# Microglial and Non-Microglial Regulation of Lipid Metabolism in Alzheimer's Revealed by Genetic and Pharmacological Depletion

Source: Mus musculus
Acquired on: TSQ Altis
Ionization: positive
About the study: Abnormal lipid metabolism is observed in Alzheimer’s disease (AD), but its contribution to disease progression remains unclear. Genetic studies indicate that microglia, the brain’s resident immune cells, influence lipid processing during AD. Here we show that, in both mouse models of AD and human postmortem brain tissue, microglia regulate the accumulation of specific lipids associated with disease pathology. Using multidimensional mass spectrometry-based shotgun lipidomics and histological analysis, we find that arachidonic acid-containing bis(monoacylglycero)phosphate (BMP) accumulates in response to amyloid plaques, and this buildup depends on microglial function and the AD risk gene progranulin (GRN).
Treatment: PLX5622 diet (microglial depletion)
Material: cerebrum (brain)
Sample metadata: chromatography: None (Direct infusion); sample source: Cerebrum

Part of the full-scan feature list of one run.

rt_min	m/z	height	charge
0.38	972.2	2.5e5	-
0.38	942.0	2.4e5	-
0.40	826.7	6.5e5	-
0.40	686.8	2.3e5	-
0.40	983.1	2.2e5	-
0.42	716.2	3.4e5	-
0.42	874.5	2.6e5	-
0.42	943.2	2.6e5	-
0.42	920.6	2.5e5	-
0.42	955.0	2.3e5	-
0.43	601.7	3.4e5	-
0.43	852.4	3.1e5	-
0.43	712.2	3.1e5	-
0.43	935.1	2.5e5	-
0.43	570.5	2.4e5	-
0.43	879.3	2.4e5	-
0.43	714.3	2.3e5	-
0.45	728.9	2.7e5	-
0.45	877.9	2.5e5	-
0.45	975.6	2.3e5	-
0.45	599.5	2.3e5	-
0.45	939.5	2.2e5	-
0.47	870.3	2.9e5	-
0.47	876.2	2.5e5	-
0.47	945.8	2.3e5	-
0.48	865.7	2.9e5	-
0.48	866.7	2.7e5	-
0.48	616.9	2.6e5	-
0.48	687.1	2.5e5	-
0.48	639.0	2.4e5	1
0.48	508.2	2.3e5	-
0.48	905.1	2.3e5	-
0.50	691.6	3.6e5	-
0.50	970.5	2.8e5	-
0.50	947.2	2.6e5	-
0.50	824.1	2.5e5	-
0.50	966.7	2.3e5	-
0.52	718.3	3.1e5	-
0.52	859.0	2.7e5	-
0.52	565.2	2.6e5	-
0.52	928.7	2.6e5	-
0.52	937.1	2.3e5	-
0.52	719.9	2.2e5	-
0.52	611.3	2.2e5	-
0.53	710.3	9.7e5	-
0.53	962.8	2.4e5	-
0.53	883.8	2.4e5	-
0.53	934.3	2.3e5	-
0.55	729.4	3.4e5	-
0.55	676.9	2.8e5	-
0.55	904.5	2.5e5	-
0.55	982.7	2.4e5	-
0.58	730.5	7.3e5	-
0.58	970.8	2.8e5	-
0.58	958.2	2.5e5	-
0.60	613.6	2.6e5	-
0.60	930.9	2.5e5	-
0.60	981.9	2.4e5	-
0.60	909.6	2.3e5	-
0.62	915.0	3.5e5	-
0.62	893.4	3.1e5	-
0.62	629.7	2.9e5	-
0.62	975.1	2.5e5	-
0.62	874.8	2.5e5	-
0.62	890.3	2.3e5	-
0.63	911.2	2.5e5	-
0.63	936.3	2.4e5	-
0.65	878.6	3.4e5	1
0.65	677.4	3.1e5	-
0.65	865.3	3.1e5	-
0.65	911.7	2.9e5	-
0.65	715.7	2.8e5	-
0.65	669.1	2.8e5	-
0.65	894.9	2.7e5	-
0.65	910.4	2.7e5	-
0.65	634.0	2.5e5	-
0.65	593.4	2.5e5	-
0.65	721.8	2.4e5	-
0.65	972.9	2.4e5	-
0.65	944.4	2.4e5	-
0.65	882.9	2.3e5	-
0.67	897.2	3.8e5	-
0.67	896.1	3.1e5	-
0.67	872.6	3.0e5	-
0.67	920.9	2.5e5	-
0.67	963.3	2.4e5	-
0.67	956.6	2.4e5	-
0.67	604.0	2.4e5	-
0.67	974.4	2.3e5	-
0.68	822.1	5.3e5	-
0.68	690.2	3.1e5	-
0.68	954.2	2.8e5	-
0.70	746.6	1.3e6	-
0.70	844.7	5.0e5	-
0.70	595.4	4.0e5	-
0.70	869.7	3.2e5	-
0.70	874.5	3.1e5	-
0.70	744.0	3.0e5	-
0.70	921.6	2.6e5	-
0.70	940.6	2.6e5	-
0.70	976.1	2.5e5	1
0.70	959.8	2.4e5	1
0.70	645.3	2.4e5	-
0.70	993.1	2.4e5	1
0.70	657.7	2.3e5	-
0.72	823.9	4.6e5	-
0.72	824.8	4.4e5	-
0.72	621.2	3.9e5	-
0.72	884.6	3.6e5	1
0.72	898.1	3.4e5	1
0.72	689.1	3.0e5	-
0.72	937.6	2.5e5	-
0.72	958.5	2.3e5	-
0.73	748.9	5.6e5	-
0.73	733.5	4.5e5	-
0.73	908.6	3.1e5	-
0.73	861.9	3.1e5	-
0.73	946.5	2.9e5	-
0.73	971.6	2.7e5	-
0.73	931.8	2.6e5	-
0.73	950.7	2.5e5	1
0.73	505.4	2.5e5	-
0.73	894.5	2.5e5	-
0.73	912.6	2.5e5	-
0.73	903.7	2.4e5	-
0.73	685.5	2.3e5	-
0.75	915.7	3.1e5	-
0.75	886.7	3.0e5	-
0.75	721.1	2.9e5	-
0.75	928.6	2.6e5	1
0.75	661.1	2.4e5	-
0.75	990.1	2.4e5	-
0.75	998.7	2.2e5	-
0.77	896.6	3.2e5	-
0.77	991.7	2.4e5	-
0.77	939.3	2.4e5	-
0.77	918.3	2.4e5	-
0.78	889.6	2.8e5	-
0.78	936.6	2.7e5	-
0.78	956.1	2.4e5	-
0.80	899.6	4.9e5	-
0.80	601.2	3.0e5	-
0.80	895.9	2.8e5	-
0.80	531.2	2.7e5	-
0.80	948.7	2.5e5	-
0.80	927.5	2.4e5	-
0.80	938.5	2.3e5	-
0.82	749.3	9.8e5	-
0.82	969.5	3.5e5	-
0.82	902.6	3.0e5	-
0.82	939.8	2.8e5	-
0.82	992.1	2.6e5	-
0.82	950.9	2.4e5	-
0.82	905.7	2.4e5	-
0.82	998.4	2.3e5	-
0.83	859.7	2.6e5	-
0.83	883.4	2.5e5	-
0.83	570.5	2.5e5	-
0.83	984.1	2.4e5	1
0.83	658.2	2.3e5	-
0.83	979.3	2.2e5	-
0.85	702.7	2.7e5	-
0.85	713.5	2.6e5	-
0.85	893.8	2.4e5	-
0.87	846.1	2.6e5	-
0.87	878.9	2.5e5	-
0.87	908.3	2.4e5	-
0.87	962.9	2.4e5	-
0.87	990.2	2.3e5	1
0.87	943.0	2.3e5	-
0.87	593.2	2.3e5	-
0.89	896.3	3.8e5	-
0.89	690.6	3.7e5	-
0.89	537.3	3.1e5	-
0.89	900.0	3.0e5	-
0.89	859.4	2.6e5	-
0.89	922.3	2.5e5	-
0.89	934.6	2.3e5	-
0.89	902.3	2.3e5	-
0.90	729.7	3.1e5	-
0.90	954.6	2.3e5	-
0.90	973.1	2.3e5	-
0.90	961.4	2.3e5	-
0.92	710.9	8.7e5	-
0.92	717.6	3.7e5	-
0.92	994.5	2.4e5	-
0.92	604.4	2.2e5	-
0.92	961.9	2.2e5	-
0.94	826.2	2.8e5	-
0.94	667.4	2.8e5	-
0.94	945.1	2.7e5	-
0.94	890.9	2.4e5	-
0.94	718.9	2.2e5	-
0.94	677.8	2.2e5	-
0.95	970.1	2.5e5	-
0.95	916.9	2.5e5	-
0.95	997.9	2.5e5	-
0.95	875.7	2.3e5	-
0.97	709.7	4.1e5	-
0.97	885.7	2.9e5	-
0.97	868.8	2.8e5	-
0.97	895.7	2.7e5	-
0.97	852.2	2.6e5	-
0.97	728.9	2.4e5	-
0.97	925.6	2.4e5	-
0.99	878.6	2.8e5	-
0.99	689.4	2.7e5	-
0.99	983.3	2.6e5	-
0.99	881.5	2.4e5	-
0.99	986.9	2.2e5	-
0.99	996.4	2.2e5	-
5.02	718.3	2.8e5	-
5.02	951.8	2.3e5	-
5.04	646.5	2.3e5	-
5.05	691.6	2.9e5	-
5.05	896.6	2.7e5	-
5.08	749.9	4.2e5	-
5.08	914.1	3.7e5	-
5.08	744.5	3.6e5	-
5.08	621.4	2.8e5	-
5.08	901.7	2.5e5	-
5.08	865.7	2.4e5	-
5.09	719.8	3.0e5	-
5.09	880.3	2.3e5	-
5.10	886.9	2.4e5	-
5.10	873.1	2.3e5	-
5.12	688.9	3.1e5	-
5.12	896.3	3.1e5	-
5.12	716.3	2.7e5	-
5.13	730.6	7.5e5	-
5.13	732.0	3.3e5	-
5.13	868.8	2.9e5	-
5.13	930.6	2.5e5	-
5.13	883.8	2.4e5	-
5.13	651.1	2.3e5	-
5.13	995.0	2.2e5	-
5.14	691.3	3.7e5	-
5.14	625.0	2.5e5	-
5.16	898.3	3.3e5	-
5.16	897.3	3.2e5	-
5.16	667.4	2.6e5	-
5.17	942.5	2.4e5	-
5.17	884.2	2.4e5	1
5.20	866.3	3.0e5	-
5.21	637.5	2.5e5	-
5.22	749.0	8.2e5	-
5.22	886.6	2.5e5	-
5.24	971.6	2.4e5	-
5.24	968.7	2.3e5	-
5.26	717.2	2.4e5	-
5.29	913.1	2.8e5	-
5.29	878.0	2.3e5	-
5.33	751.2	4.7e5	-
5.33	868.4	2.7e5	-
5.33	890.2	2.2e5	-
5.34	730.2	3.9e5	-
5.34	905.4	2.4e5	-
5.36	864.8	2.7e5	-
5.36	884.3	2.3e5	-
5.37	825.8	2.6e5	-
5.37	880.4	2.5e5	1
5.37	869.4	2.4e5	-
5.37	744.0	2.3e5	-
5.37	980.6	2.3e5	-
5.38	718.4	2.5e5	-
5.40	900.5	2.6e5	-
5.41	690.6	2.9e5	-
5.41	946.7	2.6e5	-
5.41	945.9	2.5e5	-
5.42	621.3	3.6e5	-
5.42	647.5	3.5e5	-
5.42	676.1	2.7e5	-
5.42	858.8	2.3e5	-
5.44	727.1	2.2e5	-
5.45	688.5	2.9e5	-
5.45	729.6	2.7e5	-
5.46	914.5	3.0e5	-
5.46	916.7	2.7e5	-
5.46	601.0	2.2e5	-
5.48	747.2	1.3e6	-
5.48	869.6	3.2e5	-
5.48	689.4	2.8e5	-
5.48	651.2	2.7e5	-
5.48	601.6	2.7e5	-
5.48	629.2	2.3e5	-
5.49	860.6	4.4e5	-
5.49	711.9	3.9e5	-
5.50	663.6	2.4e5	-
5.52	718.5	2.9e5	-
5.52	866.6	2.6e5	-
5.52	969.1	2.6e5	-
5.53	914.1	2.9e5	-
5.53	955.5	2.2e5	-
5.54	823.0	3.5e5	-
5.54	970.6	2.5e5	-
5.54	923.5	2.3e5	-
5.54	883.8	2.3e5	-
5.56	677.3	2.7e5	1
5.57	745.6	3.8e5	-
5.57	915.7	2.8e5	-
5.57	717.8	2.5e5	-
5.57	728.7	2.4e5	-
5.58	948.5	2.3e5	-
5.60	970.1	2.5e5	-
5.61	691.4	3.4e5	-
5.61	601.4	3.1e5	-
5.61	727.9	3.0e5	-
5.61	885.5	2.8e5	-
5.61	687.8	2.7e5	-
5.62	749.1	7.6e5	-
5.62	915.2	2.4e5	-
5.62	897.0	2.3e5	-
5.62	965.5	2.2e5	-
5.64	651.6	2.8e5	-
5.65	824.2	3.6e5	-
5.65	732.9	3.3e5	-
5.65	828.1	2.7e5	-
5.66	688.4	2.7e5	-
5.66	860.0	2.7e5	-
5.68	967.9	2.2e5	-
5.69	719.4	2.6e5	-
5.69	879.6	2.6e5	-
5.69	902.7	2.5e5	-
5.69	866.3	2.3e5	1
5.70	621.1	2.5e5	-
5.70	888.6	2.5e5	-
5.70	894.6	2.3e5	-
5.72	859.6	2.8e5	-
5.72	886.0	2.5e5	-
5.72	677.6	2.4e5	-
5.78	895.2	3.2e5	-
5.78	899.1	3.1e5	-
5.78	690.7	2.7e5	-
5.80	826.8	3.3e5	-
5.80	704.0	2.6e5	-
5.80	911.5	2.3e5	-
5.81	651.2	2.5e5	-
5.81	661.7	2.3e5	-
5.82	600.4	2.6e5	-
5.82	902.3	2.4e5	-
5.82	950.8	2.2e5	-
5.84	630.6	2.3e5	-
5.85	623.6	3.0e5	-
5.85	721.0	2.6e5	-
5.85	942.0	2.5e5	-
5.85	870.3	2.5e5	-
5.86	914.2	2.7e5	-
5.88	876.9	2.6e5	-
5.88	720.2	2.3e5	-
5.88	993.9	2.2e5	-
5.89	873.6	2.5e5	-
5.89	637.4	2.4e5	-
5.89	881.7	2.3e5	-
5.91	892.5	2.7e5	-
5.91	884.9	2.5e5	-
5.92	883.6	2.8e5	-
5.92	863.6	2.6e5	-
5.92	968.8	2.2e5	-
5.93	823.0	3.5e5	-
5.93	969.7	2.6e5	-
5.93	975.1	2.4e5	-
5.93	940.6	2.4e5	-
5.93	979.2	2.3e5	-
5.95	895.9	2.6e5	-
5.95	943.1	2.3e5	-
5.96	897.5	3.9e5	-
5.96	877.7	2.4e5	-
5.96	651.2	2.4e5	-
5.96	902.7	2.3e5	-
5.97	746.8	8.7e5	-
5.97	884.0	2.5e5	-
5.97	941.4	2.4e5	-
5.97	975.4	2.2e5	-
5.99	750.3	8.8e5	-
5.99	825.9	2.9e5	-
5.99	883.0	2.7e5	-
5.99	908.3	2.2e5	-
6.00	897.7	3.8e5	-
6.00	825.5	3.6e5	-
6.01	718.5	2.9e5	-
6.01	868.7	2.6e5	-
6.01	904.7	2.3e5	-
6.03	857.6	3.6e5	-
6.03	717.7	3.1e5	-
6.03	878.6	3.1e5	-
6.03	901.8	2.5e5	-
6.03	621.0	2.4e5	-
6.03	972.6	2.3e5	-
6.04	748.9	7.2e5	-
6.04	898.2	3.3e5	-
6.04	717.0	2.7e5	-
6.04	886.6	2.5e5	-
6.05	728.6	2.7e5	-
6.05	996.8	2.4e5	-
6.05	633.3	2.4e5	1
6.05	703.5	2.2e5	-
6.07	647.5	3.6e5	-
6.07	651.6	3.1e5	-
6.07	690.2	2.4e5	-
6.07	715.1	2.2e5	-
